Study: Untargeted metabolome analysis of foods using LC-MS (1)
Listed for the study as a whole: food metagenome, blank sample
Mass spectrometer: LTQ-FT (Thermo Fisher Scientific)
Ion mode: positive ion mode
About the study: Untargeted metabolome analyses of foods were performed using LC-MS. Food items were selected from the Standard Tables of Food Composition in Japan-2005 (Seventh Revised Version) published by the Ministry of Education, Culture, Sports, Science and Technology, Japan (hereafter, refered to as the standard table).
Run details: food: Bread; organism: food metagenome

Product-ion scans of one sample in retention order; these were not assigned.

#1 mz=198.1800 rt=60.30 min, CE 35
67.073:26
69.012:46
80.955:38
82.981:100
93.001:19
95.022:68
97.048:51
107.041:86
109.001:15
114.047:29
120.993:77
124.054:22
180.201:71
181.008:32

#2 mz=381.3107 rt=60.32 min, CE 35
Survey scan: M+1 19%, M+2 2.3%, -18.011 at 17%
292.328:5
346.383:11
363.295:100
364.345:26

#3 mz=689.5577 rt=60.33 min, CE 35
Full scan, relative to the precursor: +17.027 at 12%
431.193:33
472.425:49
480.101:83
553.036:49
584.084:82
600.601:20
602.466:22
613.518:13
641.924:100
652.480:17
673.264:42

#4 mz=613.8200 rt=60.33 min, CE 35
252.033:76
339.083:22
397.336:27
413.188:28
439.228:75
460.138:60
479.339:35
505.728:24
553.496:27
568.078:39
583.418:24
585.305:28
595.445:100
604.216:34

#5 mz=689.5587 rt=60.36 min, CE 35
307.248:15
364.226:10
384.216:14
408.818:16
409.499:17
411.816:26
527.958:36
644.853:26
646.195:29
652.100:11
654.364:29
664.870:100
672.616:34
681.218:14

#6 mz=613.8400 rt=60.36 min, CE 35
490.312:27
565.569:9
567.432:23
587.635:100
595.437:14
596.379:37
597.026:11
605.046:71
608.125:20

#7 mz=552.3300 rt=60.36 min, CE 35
184.028:9
389.300:2
412.195:21
426.260:3
434.312:18
440.377:7
452.319:100
490.472:6
498.138:4
500.809:4
516.325:11
533.321:2
534.363:79
535.133:6

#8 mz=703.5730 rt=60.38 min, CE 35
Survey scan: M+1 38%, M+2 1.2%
447.281:8
449.047:4
457.234:4
473.260:14
516.867:8
558.111:4
578.626:3
626.678:8
656.108:23
683.797:7
684.502:4
685.601:100
686.909:3
688.588:8

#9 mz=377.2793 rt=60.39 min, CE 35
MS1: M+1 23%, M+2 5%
149.066:4
167.122:3
189.211:3
216.029:3
225.164:4
317.687:3
360.283:100
361.036:4

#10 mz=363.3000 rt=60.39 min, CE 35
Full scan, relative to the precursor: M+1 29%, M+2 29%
182.209:16
198.128:16
213.224:3
223.195:8
233.185:5
245.861:4
247.231:6
275.259:6
301.228:9
317.137:7
321.359:16
332.326:6
345.245:60
346.279:100

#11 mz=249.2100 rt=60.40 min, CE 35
100.994:6
165.050:3
172.895:100
186.084:3
219.030:5
220.978:4
231.026:19
239.966:2

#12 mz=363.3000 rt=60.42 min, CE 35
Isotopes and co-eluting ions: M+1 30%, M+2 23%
247.234:5
249.217:4
257.236:2
275.253:5
292.309:83
328.409:3
345.339:15
346.419:100

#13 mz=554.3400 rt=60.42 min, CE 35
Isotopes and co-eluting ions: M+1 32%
184.145:15
384.983:3
412.701:5
431.173:10
435.390:5
453.362:4
454.446:5
479.317:3
512.781:3
518.371:4
521.133:10
535.749:27
536.470:100
543.167:3

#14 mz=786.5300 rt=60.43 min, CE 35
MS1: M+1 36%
444.814:4
461.549:5
489.761:3
594.271:5
601.472:100
697.845:7
712.486:6
768.414:11

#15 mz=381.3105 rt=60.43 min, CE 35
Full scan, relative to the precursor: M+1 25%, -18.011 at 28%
292.114:6
347.429:15
363.306:40
364.309:100
365.407:17

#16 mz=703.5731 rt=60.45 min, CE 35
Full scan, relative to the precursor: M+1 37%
520.364:4
542.105:7
558.395:8
620.280:10
628.326:15
629.876:7
636.090:8
664.661:12
676.543:9
685.666:100
686.529:48
687.720:4
689.015:14
696.490:4

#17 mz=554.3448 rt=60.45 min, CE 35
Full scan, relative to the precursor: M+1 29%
184.104:13
413.408:4
518.630:2
536.438:100

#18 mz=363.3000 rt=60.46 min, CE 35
181.032:2
229.232:3
247.242:5
249.244:4
257.266:4
275.340:7
292.209:90
345.294:29
346.329:100

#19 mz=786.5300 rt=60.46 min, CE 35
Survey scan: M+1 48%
591.227:2
601.581:100
641.431:2
650.876:5
727.885:5
747.018:4
765.376:8
768.332:17
768.949:6
769.883:18

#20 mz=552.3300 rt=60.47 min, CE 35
184.112:9
192.994:9
353.923:4
403.007:12
412.300:100
434.292:21
452.355:44
470.351:13
509.540:19
533.299:7
534.362:45
542.816:12

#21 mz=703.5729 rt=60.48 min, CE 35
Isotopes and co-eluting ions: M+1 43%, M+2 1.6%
272.998:11
311.181:10
441.163:22
447.270:7
460.272:9
521.659:7
601.233:16
603.782:12
613.926:13
637.119:7
645.324:10
666.338:17
681.509:74
685.563:100

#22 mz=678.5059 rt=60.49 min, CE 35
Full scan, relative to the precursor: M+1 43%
327.122:6
404.304:11
422.397:13
447.454:17
480.540:10
556.273:14
635.633:100
638.942:9
657.035:24
659.044:13
660.644:11
664.480:58

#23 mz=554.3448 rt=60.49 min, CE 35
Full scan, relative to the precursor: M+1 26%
184.058:15
353.343:2
428.247:2
453.014:3
518.444:3
535.806:8
536.517:100

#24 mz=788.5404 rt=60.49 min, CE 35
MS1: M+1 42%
243.051:4
603.012:25
603.668:100
699.791:3
727.125:6
734.053:4
740.109:7
751.892:7
753.361:2
765.167:8
768.522:16
769.462:4

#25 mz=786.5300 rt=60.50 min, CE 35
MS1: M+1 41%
536.585:3
588.512:4
601.498:100
606.419:2
650.912:6
661.796:3
691.232:2
693.000:11
704.807:4
732.268:3
738.074:5
757.800:7
768.576:11
772.154:5

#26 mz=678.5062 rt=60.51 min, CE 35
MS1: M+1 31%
209.195:12
266.139:11
334.732:12
375.060:12
439.131:24
450.400:16
468.440:14
481.337:13
491.537:18
581.446:100
600.327:11
636.034:85
659.787:18
660.487:26

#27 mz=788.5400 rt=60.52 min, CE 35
603.478:100
732.486:2
741.019:5
747.717:2
761.567:3
765.681:4
770.263:2
775.690:4
776.370:15

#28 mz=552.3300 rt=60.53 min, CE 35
183.985:8
366.428:4
394.308:9
412.233:99
434.363:9
452.216:58
455.149:3
461.987:4
466.658:6
515.578:3
516.378:23
521.507:4
534.411:100
541.916:7

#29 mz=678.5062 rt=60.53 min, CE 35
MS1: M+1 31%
352.125:50
393.070:23
510.395:43
581.297:35
636.516:16
657.804:100
661.988:35

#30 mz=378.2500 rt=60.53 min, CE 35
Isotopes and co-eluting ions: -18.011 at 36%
140.920:4
276.061:3
328.996:4
360.324:100

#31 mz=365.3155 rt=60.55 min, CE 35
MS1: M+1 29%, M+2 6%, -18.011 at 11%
347.347:100

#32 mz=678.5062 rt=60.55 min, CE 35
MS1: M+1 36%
496.393:37
597.431:40
660.694:79
669.486:100

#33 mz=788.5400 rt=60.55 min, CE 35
259.986:5
366.007:5
442.986:4
503.595:2
538.197:4
603.549:100
608.517:2
686.047:5
747.648:7
770.023:3
772.625:4
778.889:6
784.361:6

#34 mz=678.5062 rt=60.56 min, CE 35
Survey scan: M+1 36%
240.985:41
262.121:40
467.541:24
484.127:33
547.475:79
577.368:38
594.419:17
605.513:26
626.123:73
640.919:19
642.111:31
642.794:18
657.644:100
661.401:56

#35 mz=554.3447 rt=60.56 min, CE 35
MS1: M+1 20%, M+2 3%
157.041:4
184.083:5
413.228:5
468.232:4
508.873:3
536.482:100
537.514:33

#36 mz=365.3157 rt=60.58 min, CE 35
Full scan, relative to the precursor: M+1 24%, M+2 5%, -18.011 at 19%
293.262:3
347.302:100
348.425:3

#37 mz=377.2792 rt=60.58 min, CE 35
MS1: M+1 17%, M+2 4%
341.234:3
359.286:100

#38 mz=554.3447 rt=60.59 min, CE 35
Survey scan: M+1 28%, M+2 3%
184.136:19
495.349:3
519.186:2
528.593:2
536.410:100
537.503:66

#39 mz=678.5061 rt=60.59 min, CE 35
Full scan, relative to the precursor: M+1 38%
512.838:36
517.608:14
581.342:25
624.138:52
633.177:25
635.623:30
642.718:9
643.421:10
646.980:99
655.079:8
661.463:100
671.154:15

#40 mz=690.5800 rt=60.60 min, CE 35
424.939:59
429.055:53
443.346:100
528.534:59
583.833:78
595.559:42
596.845:74
605.399:51
609.112:36
619.581:40
630.566:34
657.914:77
668.307:59
681.910:55

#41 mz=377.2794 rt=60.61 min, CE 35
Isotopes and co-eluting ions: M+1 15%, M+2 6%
359.305:100

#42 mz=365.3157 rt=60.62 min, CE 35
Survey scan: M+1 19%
347.283:100

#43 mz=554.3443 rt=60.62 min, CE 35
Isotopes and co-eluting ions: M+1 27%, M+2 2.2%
184.010:18
495.218:2
519.312:7
536.440:100
537.395:41

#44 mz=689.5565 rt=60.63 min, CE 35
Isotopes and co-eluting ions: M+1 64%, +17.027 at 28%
617.212:36
644.258:100
672.211:66
673.184:33

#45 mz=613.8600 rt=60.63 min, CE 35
185.862:19
342.225:64
370.283:15
391.236:95
418.198:31
464.656:100
499.194:25
503.167:56
569.633:98
582.463:54

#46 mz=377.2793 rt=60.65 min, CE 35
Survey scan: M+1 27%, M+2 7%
359.266:100

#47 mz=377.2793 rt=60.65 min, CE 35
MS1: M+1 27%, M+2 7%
343.808:3
361.385:100
362.403:6

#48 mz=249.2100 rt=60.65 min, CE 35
100.969:7
116.945:11
172.940:100
174.885:5
191.145:2
213.049:2
231.085:37

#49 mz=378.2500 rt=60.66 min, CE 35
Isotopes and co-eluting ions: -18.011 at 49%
148.960:2
165.131:4
222.067:3
291.244:2
306.298:3
329.199:2
332.306:2
337.097:4
342.832:13
360.127:100
361.059:16

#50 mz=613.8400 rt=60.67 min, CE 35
361.023:55
387.258:82
443.301:59
471.293:42
483.453:39
549.874:54
567.641:84
568.339:38
595.315:100
596.004:53
600.357:45
604.590:37
606.259:45
608.495:45

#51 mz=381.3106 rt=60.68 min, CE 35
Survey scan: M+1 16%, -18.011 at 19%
363.326:100

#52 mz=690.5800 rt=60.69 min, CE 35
309.334:83
330.308:21
479.359:30
517.784:32
528.220:16
592.130:26
601.389:21
612.079:69
637.271:43
645.034:27
653.886:100
660.560:77
672.461:50
673.073:50

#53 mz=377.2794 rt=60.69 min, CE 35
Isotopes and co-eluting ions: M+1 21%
343.376:4
344.367:5
361.370:100
362.422:3

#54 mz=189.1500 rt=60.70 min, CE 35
105.011:2
129.151:4
133.136:2
144.977:4
147.092:5
147.966:7
160.885:21
171.034:100

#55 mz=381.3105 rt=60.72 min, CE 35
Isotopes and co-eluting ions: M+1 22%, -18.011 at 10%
363.413:100

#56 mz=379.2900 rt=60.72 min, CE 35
343.209:3
344.416:4
361.292:100

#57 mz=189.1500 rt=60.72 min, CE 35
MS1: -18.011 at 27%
80.994:3
119.978:14
124.910:2
128.055:5
146.987:11
147.926:4
153.032:6
161.043:10
171.103:100
180.092:4

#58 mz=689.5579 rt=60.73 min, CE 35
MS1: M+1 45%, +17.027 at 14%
343.022:14
435.502:42
440.653:32
466.381:46
496.526:12
509.398:42
580.295:76
585.398:20
597.488:13
632.589:20
644.339:11
653.673:15
671.454:100
672.673:13

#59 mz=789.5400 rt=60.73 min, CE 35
385.213:4
498.015:4
536.831:2
545.457:6
603.508:28
604.647:100
665.968:12
684.353:2
691.180:2
730.296:4
747.576:16
753.152:5
775.516:12
776.323:4

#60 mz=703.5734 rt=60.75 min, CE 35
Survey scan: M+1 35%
375.329:7
428.030:6
538.774:4
597.943:8
626.660:28
645.580:6
656.948:4
673.563:7
679.807:12
685.531:100

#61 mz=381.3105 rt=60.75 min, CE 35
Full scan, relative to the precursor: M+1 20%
363.333:100

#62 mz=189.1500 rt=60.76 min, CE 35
143.037:3
144.924:9
147.058:2
160.866:3
171.009:100
172.144:3

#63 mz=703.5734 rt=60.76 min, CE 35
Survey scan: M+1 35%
367.061:23
385.224:25
520.385:62
561.305:23
576.333:35
587.383:26
606.757:32
626.236:27
659.018:20
660.550:81
669.971:24
678.755:35
686.443:100
687.536:71

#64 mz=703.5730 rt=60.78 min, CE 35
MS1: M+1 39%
411.423:7
446.759:6
513.845:28
579.021:6
625.835:19
626.630:27
631.140:17
657.010:25
663.896:8
685.703:100

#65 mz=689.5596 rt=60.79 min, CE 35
285.349:17
404.491:51
486.873:44
501.456:19
504.617:35
510.528:75
519.612:28
549.626:36
587.652:41
619.342:24
646.562:24
672.311:100
673.226:96
681.322:37

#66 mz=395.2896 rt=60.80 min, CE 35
257.166:4
330.332:4
342.413:8
348.296:27
359.360:12
360.335:49
377.293:100
378.297:2

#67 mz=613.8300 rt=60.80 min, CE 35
180.954:26
216.194:31
354.175:28
379.184:69
385.323:50
440.876:100
505.582:42
510.047:28
556.583:50
567.347:24
576.849:99
581.460:32
595.616:81
597.792:33

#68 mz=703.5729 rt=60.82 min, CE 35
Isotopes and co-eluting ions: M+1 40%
308.344:4
447.340:9
464.752:4
544.643:5
561.611:11
563.728:4
626.724:18
627.556:10
662.605:27
665.388:16
668.781:21
675.748:37
685.453:90
686.600:100

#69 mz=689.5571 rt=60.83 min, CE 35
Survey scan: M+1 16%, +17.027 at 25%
305.315:28
347.982:36
443.405:25
481.469:32
483.434:25
557.945:27
628.101:26
629.685:41
638.994:33
641.486:100
643.788:40
671.411:65
673.358:39
680.630:35

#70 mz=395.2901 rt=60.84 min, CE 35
229.116:3
248.177:2
257.200:8
330.181:3
342.185:7
348.299:24
359.307:13
360.264:53
377.297:100

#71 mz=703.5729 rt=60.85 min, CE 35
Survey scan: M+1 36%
281.171:6
516.325:5
598.482:7
604.300:7
626.663:33
627.647:5
666.144:10
668.012:11
673.398:5
681.350:6
684.939:13
685.579:100
686.526:41
687.245:19

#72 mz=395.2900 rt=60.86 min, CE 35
257.166:6
330.354:6
342.240:5
348.251:22
357.370:2
359.664:11
360.362:56
377.289:100
378.277:3

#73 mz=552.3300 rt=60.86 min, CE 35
184.055:15
371.741:5
394.218:10
412.354:33
434.414:6
451.766:3
452.422:69
503.589:4
506.288:3
516.419:15
532.108:3
533.399:11
534.399:100
535.222:9

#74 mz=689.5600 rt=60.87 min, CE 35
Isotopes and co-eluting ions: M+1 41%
397.073:31
408.486:12
467.025:18
522.027:34
526.575:10
527.463:18
528.363:19
590.945:15
635.875:17
651.388:10
671.323:54
674.364:100
678.333:51
680.466:24

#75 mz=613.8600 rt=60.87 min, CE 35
309.200:29
386.374:26
395.251:34
399.072:74
423.313:32
524.775:56
546.126:26
553.338:29
563.384:28
564.376:37
576.991:27
579.430:39
595.174:100
596.423:89

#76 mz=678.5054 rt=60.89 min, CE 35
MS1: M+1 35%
405.199:57
506.354:95
520.460:43
537.963:28
549.554:37
550.383:78
590.269:100
598.503:41
615.038:33
631.895:63
634.218:45
642.319:67
660.029:45
660.639:35

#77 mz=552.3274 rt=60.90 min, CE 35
184.117:10
394.255:8
412.293:45
434.370:7
452.263:86
462.538:3
478.680:4
516.488:8
519.268:3
520.917:3
527.779:3
533.703:25
534.335:100
535.630:6

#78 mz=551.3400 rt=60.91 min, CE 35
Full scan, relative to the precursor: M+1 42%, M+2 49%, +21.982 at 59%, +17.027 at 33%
279.251:14
375.301:8
388.081:10
441.382:14
459.694:19
473.336:8
474.265:9
483.662:42
514.119:15
515.250:39
532.510:100
533.312:42
534.329:10

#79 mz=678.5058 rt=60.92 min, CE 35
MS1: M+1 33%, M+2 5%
317.884:16
350.102:14
423.121:7
450.206:11
513.304:6
543.471:9
594.025:60
606.590:13
626.919:21
628.242:7
634.427:13
642.137:37
657.766:100
660.178:47

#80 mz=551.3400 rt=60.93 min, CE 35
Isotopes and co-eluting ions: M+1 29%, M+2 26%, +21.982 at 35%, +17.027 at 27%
148.083:23
184.129:19
279.045:53
307.210:22
355.282:16
423.185:25
466.464:22
492.449:15
505.071:27
507.176:21
514.965:31
532.533:100
533.377:84
541.981:22

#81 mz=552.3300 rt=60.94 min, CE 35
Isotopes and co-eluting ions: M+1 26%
183.949:60
346.277:4
376.455:21
411.890:15
412.491:27
434.216:15
452.253:100
455.998:7
495.404:11
498.703:3
523.172:7
533.575:10
534.430:93
542.654:5

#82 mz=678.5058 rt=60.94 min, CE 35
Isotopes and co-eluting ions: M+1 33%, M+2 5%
363.401:9
435.279:21
490.388:34
503.151:37
521.361:15
633.427:48
643.251:39
646.123:21
650.637:100
661.017:66
661.651:65

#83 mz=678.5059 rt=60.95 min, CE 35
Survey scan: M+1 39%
343.284:25
455.394:19
496.790:60
517.098:19
546.520:28
547.168:33
576.500:24
604.046:20
607.911:100
611.058:98
630.253:56
642.215:29
660.671:70
667.869:33

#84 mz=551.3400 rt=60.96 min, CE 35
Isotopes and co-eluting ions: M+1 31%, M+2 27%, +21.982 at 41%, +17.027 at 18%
226.912:12
279.281:15
287.990:14
339.937:11
368.405:17
453.486:14
487.380:11
496.700:51
505.672:25
515.280:12
519.043:12
531.384:16
532.233:100
533.469:75

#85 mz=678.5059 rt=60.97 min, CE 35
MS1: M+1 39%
331.305:20
400.482:22
450.272:59
491.072:48
491.715:43
531.186:33
534.583:49
538.396:33
599.176:49
635.687:35
641.334:49
642.987:58
660.660:75
661.429:100

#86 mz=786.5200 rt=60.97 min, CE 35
402.164:4
408.496:4
432.482:5
444.293:4
512.280:3
566.522:3
601.538:100
658.362:7
709.428:6
737.488:12
752.889:3
758.168:8
759.868:2
768.278:11

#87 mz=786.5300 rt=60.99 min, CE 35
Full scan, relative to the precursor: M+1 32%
300.289:6
499.257:2
600.932:8
601.593:100
615.497:2
649.459:2
657.816:2
689.444:2
738.600:4
766.978:5
767.999:5
769.461:4
775.795:3
778.807:3

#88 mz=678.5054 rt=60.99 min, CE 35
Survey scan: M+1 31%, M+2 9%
233.735:100
319.354:53
409.472:17
643.660:43
660.719:29

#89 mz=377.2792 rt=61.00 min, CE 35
321.681:3
341.307:6
359.220:100
360.340:3

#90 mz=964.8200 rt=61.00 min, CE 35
817.317:43
834.443:62
865.920:46
902.983:23
910.436:32
915.626:64
916.370:51
921.452:22
927.481:35
928.501:44
936.641:29
944.256:100
946.356:33
961.277:31

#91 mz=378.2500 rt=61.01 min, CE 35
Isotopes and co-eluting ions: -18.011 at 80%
140.914:11
169.049:9
171.108:6
207.162:10
237.302:6
274.277:5
289.023:9
291.310:6
311.103:9
328.967:26
343.369:8
347.387:11
360.272:100
361.134:31
